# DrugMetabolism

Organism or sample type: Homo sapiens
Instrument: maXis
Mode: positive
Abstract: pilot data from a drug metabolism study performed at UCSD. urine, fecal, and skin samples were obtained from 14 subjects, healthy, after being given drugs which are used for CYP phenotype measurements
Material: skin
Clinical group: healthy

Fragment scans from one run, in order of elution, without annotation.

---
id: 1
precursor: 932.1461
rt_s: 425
peakList:
  932.144: 1000
  930.639: 115
  930.168: 86
  930.005: 17
  929.661: 153
  929.243: 24
  929.163: 102
  922.669: 21
  921.357: 18
  854.580: 19
  853.585: 43
  795.591: 22
  737.508: 18
  720.507: 16
  680.478: 19
  679.453: 30
  643.488: 14
  622.408: 15
  621.430: 22
  563.383: 17
  561.363: 20
  513.328: 18
  447.267: 15
  417.291: 15
  397.260: 20
  389.260: 15
  387.234: 17
  350.261: 17
  331.201: 16
  261.137: 22
  215.144: 44
  206.140: 25
  186.123: 22
  177.118: 19
  157.104: 27
  155.122: 17

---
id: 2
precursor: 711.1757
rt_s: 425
peakList:
  709.592: 363
  709.456: 73
  708.589: 469
  707.579: 396
  622.416: 92
  505.342: 78
  476.863: 71
  456.829: 80
  387.285: 71
  366.139: 623
  365.134: 1000
  356.927: 90
  344.090: 68
  329.238: 144
  293.214: 68
  291.210: 66
  273.190: 189
  258.022: 80
  253.189: 78
  233.166: 99
  224.174: 94
  215.163: 106
  207.015: 80
  197.118: 71
  195.147: 134
  185.085: 66
  177.129: 73
  175.127: 144
  166.123: 66
  157.119: 231
  148.037: 76
  137.100: 193
  117.087: 94
  115.070: 234
  108.085: 97
  99.075: 80

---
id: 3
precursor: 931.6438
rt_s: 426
peakList:
  931.646: 1000
  929.670: 115
  929.167: 117
  928.648: 13
  928.199: 15
  921.154: 16
  920.648: 18
  854.604: 11
  853.584: 25
  796.528: 10
  795.540: 16
  737.507: 24
  680.459: 12
  679.464: 17
  621.425: 29
  563.367: 16
  505.335: 16
  447.295: 16
  428.303: 10
  389.258: 17
  361.252: 8
  360.244: 14
  337.097: 9
  329.745: 10
  311.205: 8
  302.208: 31
  235.155: 13
  233.174: 17
  187.124: 15
  186.123: 15
  175.123: 22
  157.096: 14
  117.087: 20
  115.073: 18
  99.076: 11
  87.040: 9

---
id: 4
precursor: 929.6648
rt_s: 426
peakList:
  929.676: 1000
  926.684: 465
  925.727: 294
  889.378: 176
  884.615: 188
  853.598: 271
  851.068: 265
  845.544: 182
  795.557: 323
  707.027: 171
  679.454: 612
  661.448: 171
  621.416: 712
  619.391: 241
  603.448: 271
  595.132: 171
  569.921: 218
  563.364: 224
  505.337: 518
  447.302: 441
  360.246: 259
  302.230: 271
  302.204: 247
  293.201: 171
  264.194: 218
  244.167: 864
  227.202: 171
  215.139: 418
  206.125: 206
  186.121: 476
  175.128: 241
  157.115: 229
  157.095: 241
  117.089: 365
  99.076: 306
  87.037: 306

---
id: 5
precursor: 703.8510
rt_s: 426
peakList:
  701.528: 128
  700.574: 98
  700.518: 95
  687.584: 47
  485.387: 47
  483.344: 75
  425.286: 45
  407.306: 45
  369.276: 47
  366.140: 120
  365.136: 1000
  320.739: 48
  310.284: 83
  309.284: 75
  291.210: 69
  261.136: 55
  256.239: 59
  247.023: 67
  233.172: 199
  231.158: 66
  195.137: 50
  176.137: 61
  175.132: 210
  173.103: 55
  166.125: 116
  157.124: 75
  150.125: 53
  137.102: 249
  133.081: 74
  117.085: 509
  116.067: 45
  109.069: 59
  108.081: 114
  100.079: 45
  99.075: 132
  75.045: 50

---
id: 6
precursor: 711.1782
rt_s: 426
peakList:
  709.582: 230
  709.463: 84
  708.582: 292
  707.633: 82
  707.581: 611
  707.516: 109
  679.462: 179
  600.983: 66
  563.372: 142
  427.323: 80
  389.240: 84
  388.257: 88
  372.228: 74
  367.141: 109
  366.138: 442
  365.135: 1000
  349.263: 82
  298.875: 105
  279.862: 66
  279.198: 64
  244.161: 66
  235.154: 64
  233.172: 181
  231.156: 70
  224.164: 66
  215.145: 107
  195.803: 193
  186.125: 62
  175.131: 193
  166.125: 161
  157.116: 101
  137.102: 288
  117.085: 200
  115.071: 185
  108.079: 315
  87.039: 130

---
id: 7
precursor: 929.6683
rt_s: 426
peakList:
  929.668: 1000
  927.678: 129
  927.183: 106
  926.680: 113
  924.727: 64
  911.619: 82
  902.459: 80
  854.628: 73
  853.720: 68
  853.589: 80
  796.539: 94
  737.501: 193
  679.464: 150
  650.405: 75
  622.419: 82
  621.412: 230
  563.382: 108
  505.341: 64
  447.293: 191
  445.268: 87
  389.247: 176
  331.234: 117
  322.232: 83
  302.207: 134
  300.222: 68
  293.201: 82
  282.192: 73
  235.163: 78
  233.174: 110
  228.112: 68
  215.137: 66
  166.124: 63
  157.117: 75
  117.084: 108
  115.071: 64

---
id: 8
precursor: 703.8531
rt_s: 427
peakList:
  700.518: 79
  685.098: 50
  582.391: 67
  553.366: 51
  548.986: 47
  483.357: 59
  465.350: 51
  425.312: 45
  411.366: 47
  407.302: 47
  366.144: 81
  365.182: 47
  365.137: 1000
  311.270: 53
  309.274: 84
  292.065: 48
  291.212: 60
  276.787: 44
  262.194: 136
  234.174: 91
  233.171: 125
  204.150: 56
  195.137: 57
  181.125: 50
  176.992: 45
  175.130: 312
  166.124: 132
  157.115: 129
  137.104: 122
  118.088: 63
  117.086: 387
  115.068: 214
  101.082: 62
  100.078: 65
  99.078: 70
  87.037: 54

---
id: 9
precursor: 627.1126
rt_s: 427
peakList:
  625.501: 52
  625.031: 141
  624.035: 1000
  623.036: 152
  560.025: 30
  542.012: 65
  541.002: 35
  357.699: 37
  357.201: 52
  328.179: 64
  319.179: 54
  291.214: 39
  286.855: 31
  267.172: 40
  261.136: 54
  249.062: 50
  233.172: 110
  233.111: 31
  232.100: 35
  213.119: 68
  194.773: 31
  193.772: 89
  175.127: 88
  174.071: 39
  157.125: 49
  155.074: 46
  137.098: 38
  117.086: 44
  115.072: 41
  108.082: 38
  99.074: 39

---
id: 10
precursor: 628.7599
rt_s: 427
peakList:
  628.757: 1000
  625.498: 88
  625.041: 93
  621.425: 111
  618.895: 46
  541.379: 52
  473.286: 48
  444.756: 49
  387.223: 46
  357.200: 168
  349.258: 66
  329.181: 72
  328.185: 107
  311.210: 52
  305.870: 49
  300.157: 71
  273.185: 50
  267.174: 56
  262.126: 90
  261.133: 172
  247.826: 70
  233.178: 182
  232.115: 123
  213.786: 85
  213.120: 98
  193.770: 202
  176.132: 62
  175.134: 201
  174.066: 54
  173.074: 48
  157.118: 65
  137.101: 82
  117.087: 121
  115.067: 49
  108.082: 121
  99.071: 52

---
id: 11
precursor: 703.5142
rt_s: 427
peakList:
  701.520: 53
  700.578: 58
  600.445: 56
  599.441: 69
  541.393: 69
  512.986: 53
  496.343: 53
  483.359: 69
  482.940: 51
  449.890: 51
  366.139: 166
  365.136: 1000
  358.409: 58
  349.264: 90
  310.283: 53
  309.275: 106
  291.216: 178
  274.061: 60
  233.199: 60
  233.173: 286
  232.120: 65
  204.152: 97
  195.144: 120
  176.132: 138
  175.127: 418
  166.123: 159
  157.115: 78
  118.087: 85
  117.085: 887
  116.074: 49
  115.071: 240
  108.080: 206
  101.090: 111
  99.076: 229
  87.038: 360
  79.058: 58

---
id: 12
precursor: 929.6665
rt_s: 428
peakList:
  929.674: 1000
  927.683: 150
  926.696: 264
  920.724: 103
  912.646: 114
  911.627: 103
  904.376: 114
  893.533: 97
  853.570: 191
  795.544: 158
  738.505: 135
  737.503: 346
  736.488: 114
  680.482: 144
  679.474: 232
  677.446: 164
  661.067: 103
  622.420: 132
  621.437: 129
  621.407: 132
  563.385: 226
  505.339: 164
  447.290: 220
  389.244: 217
  338.169: 97
  331.214: 109
  302.203: 150
  273.181: 214
  264.179: 147
  215.145: 161
  176.135: 135
  175.129: 185
  157.122: 176
  157.101: 185
  101.092: 167
  87.039: 164

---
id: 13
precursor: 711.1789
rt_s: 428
peakList:
  709.583: 126
  708.577: 156
  707.572: 154
  707.496: 100
  679.459: 116
  621.413: 89
  604.405: 92
  564.378: 51
  549.493: 67
  447.283: 51
  373.320: 54
  367.266: 100
  367.143: 99
  366.145: 360
  365.135: 1000
  349.260: 57
  296.886: 54
  292.873: 53
  292.220: 59
  273.198: 111
  233.174: 142
  224.170: 107
  215.145: 151
  206.134: 88
  195.146: 121
  175.129: 248
  166.125: 189
  157.119: 132
  137.105: 113
  117.083: 104
  115.067: 75
  108.080: 127
  101.091: 51
  99.077: 81
  87.036: 64
  81.021: 56

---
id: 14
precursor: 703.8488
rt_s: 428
peakList:
  700.674: 46
  600.472: 71
  548.370: 38
  484.356: 56
  483.351: 61
  456.905: 53
  398.923: 38
  366.138: 92
  365.136: 1000
  350.270: 52
  349.252: 80
  347.142: 40
  326.271: 43
  313.245: 44
  300.262: 38
  291.215: 92
  244.161: 47
  234.181: 68
  233.173: 226
  209.165: 43
  204.154: 83
  195.143: 73
  177.136: 40
  176.134: 157
  175.131: 422
  173.111: 40
  166.128: 121
  157.117: 41
  137.104: 117
  117.089: 423
  115.069: 151
  108.081: 251
  101.092: 161
  99.070: 41
  89.040: 41
  87.035: 49

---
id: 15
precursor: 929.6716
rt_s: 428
peakList:
  929.671: 1000
  926.686: 96
  922.655: 86
  920.659: 82
  911.626: 220
  901.449: 77
  855.890: 79
  855.579: 96
  854.595: 112
  853.582: 156
  796.551: 150
  795.544: 175
  737.544: 150
  737.504: 210
  735.485: 79
  679.458: 444
  621.412: 213
  563.375: 112
  561.359: 98
  506.317: 89
  503.379: 140
  447.316: 133
  445.274: 82
  389.780: 182
  389.255: 194
  291.217: 86
  273.186: 147
  244.164: 135
  215.143: 372
  206.139: 112
  186.120: 107
  175.128: 173
  157.116: 178
  101.091: 96
  99.075: 194

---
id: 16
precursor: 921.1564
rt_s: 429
peakList:
  854.585: 184
  853.583: 371
  796.544: 182
  795.536: 541
  738.498: 200
  737.502: 637
  679.457: 436
  622.423: 200
  621.419: 528
  619.404: 229
  563.375: 548
  506.340: 208
  505.335: 361
  476.337: 206
  447.301: 353
  389.269: 308
  389.246: 305
  360.247: 402
  331.229: 513
  302.709: 192
  302.206: 863
  273.185: 858
  264.181: 262
  244.165: 979
  233.173: 389
  215.144: 506
  186.121: 542
  175.130: 1000
  159.135: 311
  157.118: 496
  117.086: 737
  115.070: 327
  101.090: 367
  99.076: 335
  87.038: 200
  81.025: 363

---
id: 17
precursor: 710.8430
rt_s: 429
peakList:
  708.575: 185
  707.579: 313
  707.506: 76
  707.444: 55
  679.455: 136
  563.380: 93
  514.365: 106
  483.348: 58
  456.322: 104
  447.295: 87
  398.272: 70
  389.249: 85
  367.141: 143
  366.142: 373
  365.139: 1000
  349.259: 86
  331.209: 80
  264.180: 67
  254.180: 67
  253.846: 104
  233.174: 64
  215.161: 76
  215.149: 79
  204.154: 87
  186.123: 111
  177.113: 67
  175.129: 243
  173.113: 64
  166.124: 101
  157.117: 63
  145.094: 54
  137.105: 130
  117.087: 436
  108.078: 163
  101.089: 61
  81.024: 57

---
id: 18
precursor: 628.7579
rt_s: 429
peakList:
  628.757: 1000
  625.518: 133
  621.416: 92
  602.981: 81
  415.232: 116
  386.725: 118
  357.704: 77
  328.179: 144
  320.680: 97
  320.178: 92
  319.178: 84
  299.169: 150
  292.152: 79
  290.160: 92
  283.265: 146
  261.137: 200
  251.057: 109
  233.169: 94
  233.142: 90
  232.111: 230
  215.140: 96
  213.119: 230
  204.090: 94
  203.087: 127
  193.768: 169
  175.130: 352
  175.087: 99
  174.063: 88
  159.133: 112
  157.119: 107
  157.100: 79
  155.074: 99
  117.089: 339
  115.070: 82
  108.081: 122
  99.078: 112

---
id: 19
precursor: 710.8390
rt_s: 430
peakList:
  708.592: 91
  707.592: 89
  679.456: 66
  657.493: 54
  546.361: 52
  505.331: 78
  485.815: 54
  447.303: 62
  427.288: 53
  367.139: 105
  366.137: 294
  365.136: 1000
  360.741: 48
  302.185: 48
  299.733: 58
  291.210: 58
  259.846: 106
  254.181: 125
  244.162: 93
  234.178: 65
  233.176: 146
  224.167: 56
  215.144: 133
  195.145: 110
  175.128: 210
  166.122: 167
  159.134: 57
  157.116: 122
  137.102: 87
  129.082: 48
  117.086: 128
  115.070: 75
  108.080: 225
  99.076: 160
  87.037: 93
  81.025: 50

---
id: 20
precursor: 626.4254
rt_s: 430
peakList:
  624.035: 290
  623.032: 1000
  622.027: 44
  541.007: 43
  117.086: 33

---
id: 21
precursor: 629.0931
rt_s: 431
peakList:
  629.096: 1000
  625.514: 95
  563.383: 121
  506.337: 93
  505.342: 191
  409.259: 98
  407.301: 88
  359.711: 90
  358.203: 147
  357.201: 314
  330.681: 88
  329.682: 124
  328.181: 131
  319.190: 85
  307.102: 147
  291.216: 90
  283.263: 95
  261.134: 155
  247.048: 95
  234.101: 88
  233.175: 224
  232.114: 183
  213.794: 88
  213.108: 98
  193.770: 131
  175.131: 180
  175.097: 111
  175.065: 85
  174.066: 88
  166.128: 152
  161.080: 95
  155.074: 155
  137.101: 142
  117.085: 271
  108.083: 183
  99.075: 90

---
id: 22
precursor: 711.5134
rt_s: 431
peakList:
  709.592: 288
  709.461: 111
  708.574: 138
  621.410: 180
  617.400: 180
  505.325: 237
  447.291: 246
  429.278: 141
  425.308: 126
  398.285: 162
  387.274: 147
  367.143: 150
  366.138: 721
  365.138: 1000
  329.240: 114
  302.204: 141
  279.192: 108
  273.696: 126
  273.183: 144
  253.841: 150
  233.174: 276
  217.175: 117
  215.148: 135
  214.136: 120
  204.156: 117
  204.088: 117
  195.800: 192
  195.147: 150
  176.136: 132
  175.128: 469
  166.127: 210
  157.117: 183
  156.091: 207
  137.103: 402
  117.087: 492
  101.091: 135

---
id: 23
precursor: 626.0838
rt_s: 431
peakList:
  624.032: 191
  623.032: 1000
  622.029: 183
  541.011: 37

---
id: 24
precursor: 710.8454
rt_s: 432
peakList:
  708.567: 80
  707.579: 130
  704.058: 63
  693.570: 71
  622.431: 136
  564.378: 77
  563.371: 100
  505.337: 67
  427.290: 107
  367.140: 103
  366.138: 395
  366.092: 61
  365.137: 1000
  337.238: 125
  302.203: 113
  301.198: 67
  291.215: 66
  273.194: 89
  270.703: 69
  255.165: 83
  253.847: 75
  233.173: 259
  215.821: 99
  215.149: 193
  206.133: 85
  195.803: 72
  176.786: 91
  175.132: 265
  166.126: 75
  157.116: 99
  137.104: 146
  117.089: 234
  115.072: 67
  108.081: 331
  99.074: 172
  87.035: 113

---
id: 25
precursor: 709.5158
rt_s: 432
peakList:
  707.589: 83
  707.526: 50
  707.482: 30
  679.469: 54
  563.368: 117
  448.295: 34
  447.289: 40
  366.136: 109
  365.136: 1000
  317.883: 41
  302.208: 41
  273.190: 41
  244.163: 90
  233.166: 55
  215.144: 38
  195.799: 38
  195.148: 46
  186.121: 40
  176.129: 43
  175.131: 73
  166.126: 80
  157.122: 62
  137.100: 62
  133.079: 41
  117.085: 133
  115.071: 53
  108.082: 92
  99.077: 95
  87.039: 74

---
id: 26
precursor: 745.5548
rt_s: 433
peakList:
  745.554: 1000
  743.606: 83
  743.534: 96
  742.608: 112
  742.561: 58
  659.144: 60
  513.721: 65
  483.361: 67
  446.881: 73
  444.279: 65
  364.915: 58
  360.262: 60
  349.259: 169
  320.739: 73
  320.081: 65
  309.233: 79
  303.729: 62
  291.218: 115
  264.184: 71
  262.204: 65
  233.171: 258
  217.173: 75
  215.147: 75
  187.124: 56
  175.130: 571
  166.125: 198
  159.129: 104
  157.117: 127
  137.102: 175
  118.087: 67
  117.085: 765
  115.072: 58
  112.987: 65
  108.083: 371
  87.039: 123
  83.078: 60

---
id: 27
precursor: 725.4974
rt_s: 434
peakList:
  725.504: 1000
  722.311: 85
  721.574: 106
  686.501: 90
  685.432: 142
  681.762: 90
  681.242: 82
  664.441: 170
  663.459: 407
  554.873: 165
  552.264: 90
  551.330: 214
  505.323: 82
  467.802: 85
  398.377: 119
  397.416: 90
  382.299: 82
  291.212: 124
  290.153: 111
  262.074: 82
  261.134: 124
  257.221: 95
  234.177: 113
  233.171: 108
  204.151: 198
  185.108: 82
  175.129: 131
  174.071: 116
  166.125: 126
  157.116: 85
  117.086: 209
  116.073: 101
  115.072: 170
  108.083: 85
  87.040: 124
  81.069: 119

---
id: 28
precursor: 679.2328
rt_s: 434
peakList:
  366.138: 293
  365.135: 1000
  339.112: 34
  338.107: 86
  337.104: 674

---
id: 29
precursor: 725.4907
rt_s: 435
peakList:
  725.496: 1000
  723.612: 222
  685.439: 148
  665.464: 152
  663.462: 691
  607.434: 178
  551.336: 165
  495.268: 265
  495.233: 170
  467.809: 152
  445.275: 209
  439.203: 165
  408.270: 152
  398.383: 161
  397.369: 257
  337.106: 161
  329.204: 174
  325.265: 152
  325.223: 165
  297.181: 157
  295.231: 152
  282.713: 152
  271.777: 161
  233.173: 326
  232.112: 226
  195.149: 304
  193.776: 196
  193.143: 157
  175.131: 291
  166.123: 187
  137.103: 217
  117.084: 331
  115.069: 226
  108.079: 230
  99.078: 426
  87.037: 217

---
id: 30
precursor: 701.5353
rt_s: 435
peakList:
  701.527: 1000
  698.490: 111
  697.563: 96
  673.114: 89
  599.446: 73
  542.388: 101
  489.337: 119
  465.348: 137
  425.326: 104
  407.297: 86
  367.260: 111
  365.140: 248
  311.305: 89
  309.223: 106
  292.252: 71
  291.214: 185
  284.280: 99
  278.273: 81
  262.197: 81
  233.173: 625
  231.156: 99
  195.149: 76
  175.130: 765
  166.125: 390
  157.124: 266
  157.085: 76
  137.104: 218
  118.090: 132
  118.077: 73
  117.087: 598
  115.064: 78
  108.080: 382
  101.090: 208
  99.074: 289
  87.039: 390
  79.059: 129

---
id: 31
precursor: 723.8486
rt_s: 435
peakList:
  721.607: 179
  721.564: 138
  720.585: 219
  664.453: 277
  663.454: 1000
  621.403: 147
  607.405: 433
  551.327: 228
  536.936: 161
  525.338: 174
  447.292: 286
  438.278: 174
  397.377: 250
  389.272: 161
  386.223: 232
  380.240: 165
  371.249: 232
  355.160: 174
  351.209: 214
  349.253: 156
  306.202: 183
  267.190: 183
  262.193: 254
  262.131: 241
  255.233: 188
  229.149: 188
  204.145: 263
  195.146: 152
  193.770: 143
  191.010: 134
  175.136: 424
  175.089: 196
  175.064: 138
  117.087: 335
  115.071: 447
  99.075: 464

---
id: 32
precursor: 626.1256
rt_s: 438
peakList:
  624.035: 184
  623.031: 1000
  622.029: 145
  541.011: 46
  175.130: 38
  117.087: 62
  108.081: 46

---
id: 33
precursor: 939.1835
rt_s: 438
peakList:
  805.519: 104
  707.432: 104
  695.591: 97
  657.473: 131
  541.385: 117
  483.345: 148
  465.338: 101
  425.313: 174
  407.240: 101
  387.279: 128
  377.727: 101
  349.764: 164
  349.266: 265
  332.746: 117
  331.717: 114
  320.754: 107
  320.237: 154
  292.221: 138
  291.214: 369
  273.208: 138
  272.195: 97
  270.189: 101
  262.192: 426
  251.192: 185
  233.172: 728
  204.152: 228
  193.139: 104
  175.130: 1000
  166.122: 144
  157.114: 295
  137.103: 248
  117.086: 362
  116.073: 201
  115.070: 356
  108.081: 107
  101.090: 221

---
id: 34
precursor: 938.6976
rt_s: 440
peakList:
  715.508: 99
  657.493: 171
  649.425: 110
  600.450: 96
  599.427: 138
  541.394: 113
  484.355: 118
  445.333: 113
  425.300: 102
  378.283: 146
  367.269: 116
  349.759: 141
  349.270: 207
  347.249: 127
  329.244: 146
  320.732: 96
  320.231: 113
  300.222: 209
  291.219: 771
  287.180: 253
  263.198: 102
  262.196: 479
  233.171: 688
  204.152: 471
  195.148: 141
  175.129: 879
  157.121: 455
  145.097: 118
  137.105: 264
  117.088: 1000
  115.068: 309
  108.081: 358
  101.089: 187
  99.076: 207
  88.043: 190
  87.036: 361

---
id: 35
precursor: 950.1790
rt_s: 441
peakList:
  945.628: 342
  912.645: 229
  911.631: 282
  854.589: 555
  853.586: 349
  796.569: 349
  795.549: 711
  738.497: 259
  737.497: 754
  681.466: 286
  680.462: 269
  679.457: 821
  621.425: 545
  563.381: 568
  506.335: 236
  505.332: 757
  456.316: 276
  447.292: 618
  389.252: 681
  360.244: 316
  331.224: 508
  313.198: 229
  303.210: 229
  302.202: 588
  273.183: 685
  244.166: 668
  233.174: 359
  215.143: 555
  186.118: 658
  175.130: 1000
  159.136: 316
  157.121: 405
  117.085: 329
  115.070: 316
  101.091: 365
  99.075: 525

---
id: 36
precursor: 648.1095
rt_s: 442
peakList:
  648.107: 390
  563.378: 34
  357.704: 31
  338.109: 249
  337.103: 1000
  291.216: 30
  273.178: 31
  249.069: 35
  248.168: 33
  233.170: 36
  175.131: 77
  117.084: 93
  99.074: 55

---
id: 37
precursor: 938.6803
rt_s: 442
peakList:
  811.556: 95
  716.536: 98
  715.528: 137
  658.490: 93
  617.698: 107
  599.434: 95
  523.387: 90
  503.383: 110
  484.357: 88
  465.343: 134
  378.779: 102
  367.258: 154
  349.758: 154
  349.256: 395
  320.749: 171
  320.237: 378
  291.718: 198
  291.214: 534
  262.195: 422
  234.173: 85
  233.174: 463
  215.153: 102
  204.153: 337
  195.144: 132
  176.134: 120
  175.129: 749
  166.127: 185
  159.133: 102
  157.117: 427
  137.101: 210
  117.087: 1000
  115.074: 246
  108.080: 539
  101.088: 163
  99.075: 285
  97.060: 85

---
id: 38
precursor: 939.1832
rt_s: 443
peakList:
  831.592: 99
  716.531: 94
  599.437: 105
  483.350: 197
  474.344: 140
  445.331: 110
  425.311: 169
  407.297: 163
  367.269: 92
  350.269: 105
  349.256: 171
  320.732: 142
  320.235: 309
  300.224: 89
  291.214: 609
  282.207: 238
  271.198: 119
  262.195: 650
  234.174: 96
  233.173: 782
  224.168: 142
  217.169: 103
  215.161: 91
  204.153: 437
  195.150: 89
  175.130: 1000
  173.116: 87
  166.123: 288
  159.134: 279
  157.119: 286
  117.086: 918
  115.067: 268
  108.082: 236
  101.090: 380
  99.074: 410
  87.038: 103

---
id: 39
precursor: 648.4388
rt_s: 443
peakList:
  648.444: 405
  339.113: 31
  338.108: 187
  337.104: 1000
  117.084: 36

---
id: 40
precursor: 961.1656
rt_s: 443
peakList:
  961.165: 1000
  959.635: 10
  959.536: 12
  959.487: 13
  959.234: 20
  959.174: 41
  958.693: 55
  958.203: 24
  939.247: 12
  853.584: 18
  795.552: 19
  758.527: 13
  738.520: 9
  737.501: 23
  721.911: 15
  679.453: 23
  670.782: 9
  637.168: 9
  621.473: 16
  621.417: 30
  615.360: 9
  591.398: 10
  563.370: 22
  462.135: 10
  448.299: 9
  426.205: 11
  403.260: 14
  389.898: 10
  389.254: 13
  327.105: 9
  320.172: 10
  251.181: 12
  237.182: 14
  217.101: 9
  101.090: 19
  99.074: 16
